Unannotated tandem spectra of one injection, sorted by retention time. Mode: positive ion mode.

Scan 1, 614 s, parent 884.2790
578.812 = 3.8
579.820 = 24.5
580.825 = 22.3
581.829 = 9.3
582.829 = 0.6
610.871 = 1.9
611.881 = 13.8
612.879 = 9.8
613.883 = 4.1
613.909 = 0.7
614.899 = 0.6
824.477 = 0.8
881.459 = 0.7
884.280 = 100.0

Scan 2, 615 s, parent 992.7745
281.052 = 4.9
341.019 = 4.8
355.068 = 11.7
356.069 = 7.3
357.071 = 7.7
371.102 = 12.3
372.103 = 7.9
373.102 = 10.1
429.085 = 5.8
431.084 = 5.3
445.112 = 5.3
446.117 = 4.4
447.119 = 5.6
992.772 = 100.0

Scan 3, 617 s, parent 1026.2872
223.063 = 3.2
266.998 = 4.3
281.050 = 12.0
297.081 = 4.9
341.017 = 11.5
355.070 = 39.8
356.070 = 2.8
371.100 = 48.4
372.101 = 3.2
429.088 = 23.8
445.119 = 27.3
503.107 = 6.8
519.138 = 4.1
1026.290 = 100.0

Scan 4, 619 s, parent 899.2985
593.832 = 1.1
594.843 = 17.2
595.848 = 18.9
596.856 = 11.9
597.865 = 4.3
598.861 = 0.8
609.866 = 0.6
610.871 = 10.4
611.879 = 8.3
612.884 = 6.1
613.888 = 1.3
899.301 = 100.0

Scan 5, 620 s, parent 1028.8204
281.050 = 32.7
341.017 = 28.8
355.069 = 96.8
356.069 = 47.5
357.067 = 42.8
371.100 = 100.0
372.102 = 56.0
373.098 = 48.0
429.087 = 42.2
430.087 = 30.4
431.086 = 26.5
445.119 = 51.6
446.120 = 32.9
447.118 = 31.7

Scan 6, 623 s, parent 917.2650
610.926 = 1.2
611.877 = 10.2
612.883 = 100.0
613.890 = 65.0
614.893 = 5.7
914.415 = 1.4
917.255 = 1.6

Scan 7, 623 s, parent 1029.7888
355.073 = 18.1
357.068 = 13.6
371.094 = 15.3
371.111 = 7.6
372.104 = 10.3
373.103 = 12.4
431.087 = 10.9
445.118 = 9.7
446.131 = 9.2
448.122 = 7.4
612.880 = 7.0
613.877 = 8.1
923.309 = 9.4
1029.784 = 100.0

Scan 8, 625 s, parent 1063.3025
266.999 = 4.4
281.050 = 9.3
297.082 = 3.7
341.017 = 10.4
355.069 = 32.8
371.099 = 36.8
372.099 = 2.7
429.087 = 19.2
445.119 = 22.6
503.108 = 6.2
519.136 = 2.7
923.297 = 4.7
1003.264 = 5.0
1063.290 = 100.0

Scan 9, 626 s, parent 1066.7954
281.050 = 4.5
355.067 = 12.1
356.067 = 7.4
357.065 = 7.1
371.099 = 12.8
372.101 = 10.2
373.096 = 7.6
429.087 = 5.6
430.087 = 4.0
431.088 = 4.3
445.116 = 6.9
446.115 = 4.7
447.116 = 5.4
1066.794 = 100.0

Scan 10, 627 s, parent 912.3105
606.843 = 2.4
607.850 = 23.0
608.857 = 27.2
609.864 = 25.3
610.871 = 17.7
611.875 = 14.4
612.884 = 8.5
613.883 = 3.6
912.311 = 100.0

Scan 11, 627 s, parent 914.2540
608.856 = 9.2
609.864 = 88.8
610.870 = 100.0
611.876 = 76.9
612.882 = 44.5
613.889 = 20.5
614.893 = 3.0
911.411 = 2.0

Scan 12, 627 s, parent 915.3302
609.864 = 6.9
610.870 = 53.2
611.877 = 55.9
612.882 = 38.5
613.889 = 16.6
614.891 = 2.5
912.418 = 1.3
915.328 = 100.0

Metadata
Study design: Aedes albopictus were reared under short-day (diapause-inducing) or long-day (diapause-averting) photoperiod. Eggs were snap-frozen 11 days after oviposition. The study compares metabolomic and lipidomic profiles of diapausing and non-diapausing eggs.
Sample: run type: standard; material: lipid standards; method: QTOF positive mode
Title: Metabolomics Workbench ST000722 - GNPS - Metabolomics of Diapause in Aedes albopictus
